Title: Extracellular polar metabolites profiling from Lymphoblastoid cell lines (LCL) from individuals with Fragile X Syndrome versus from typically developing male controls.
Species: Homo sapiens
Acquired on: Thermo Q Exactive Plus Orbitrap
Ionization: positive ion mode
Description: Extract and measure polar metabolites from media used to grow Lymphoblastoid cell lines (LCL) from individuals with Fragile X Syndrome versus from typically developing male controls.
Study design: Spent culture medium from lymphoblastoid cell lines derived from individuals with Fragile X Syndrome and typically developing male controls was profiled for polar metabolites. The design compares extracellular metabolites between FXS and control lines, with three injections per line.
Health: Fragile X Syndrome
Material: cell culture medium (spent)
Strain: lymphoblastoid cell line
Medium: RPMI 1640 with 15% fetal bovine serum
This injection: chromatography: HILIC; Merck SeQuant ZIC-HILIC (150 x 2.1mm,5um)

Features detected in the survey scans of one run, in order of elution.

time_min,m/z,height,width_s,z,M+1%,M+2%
14.88,188.092,2.3e4,10,-,-,-
14.91,178.107,3.5e4,25,-,-,-
14.91,186.149,3.1e4,41,-,-,-
14.91,190.050,2.6e4,15,-,-,-
14.91,200.164,2.6e4,23,-,-,-
14.91,251.185,2.4e4,34,-,-,-
14.91,199.133,2.1e4,16,-,-,-
14.93,149.096,2.3e4,29,-,-,-
14.93,117.110,2.2e4,12,-,-,-
14.93,131.082,2.0e4,16,-,-,-
14.93,192.102,1.9e4,18,-,-,-
14.96,123.092,3.6e4,64,-,-,-
14.96,197.153,2.2e4,18,-,-,-
14.98,222.920,3.2e4,124,-,-,-
14.98,188.107,3.1e4,13,-,-,-
14.98,119.090,2.5e4,7,-,-,-
15.00,137.082,3.2e4,48,-,-,-
15.00,232.169,2.6e4,34,-,-,-
15.00,220.169,2.5e4,13,-,-,-
15.00,304.138,2.0e4,10,-,-,-
15.00,181.097,2.0e4,13,-,-,-
15.03,218.949,2.6e4,7,-,-,-
15.03,236.998,2.6e4,41,-,-,-
15.03,115.954,2.3e4,23,-,-,-
15.03,129.139,2.1e4,12,-,-,-
15.03,164.920,1.9e4,13,-,-,-
15.05,180.067,2.7e4,16,-,-,-
15.05,185.128,2.4e4,10,-,-,-
15.08,199.169,2.7e4,23,-,-,-
15.08,203.052,2.3e4,12,-,-,-
15.10,139.075,2.8e4,28,-,-,-
15.10,201.160,2.8e4,10,-,-,-
15.10,212.212,2.4e4,16,-,-,-
15.10,237.163,2.2e4,20,-,-,-
15.13,172.146,2.4e4,45,-,-,-
15.15,108.058,3.2e4,47,-,-,-
15.15,220.206,2.6e4,69,-,-,-
15.18,136.950,2.6e4,22,-,-,-
15.18,193.122,2.6e4,9,-,-,-
15.18,113.103,2.4e4,89,-,-,-
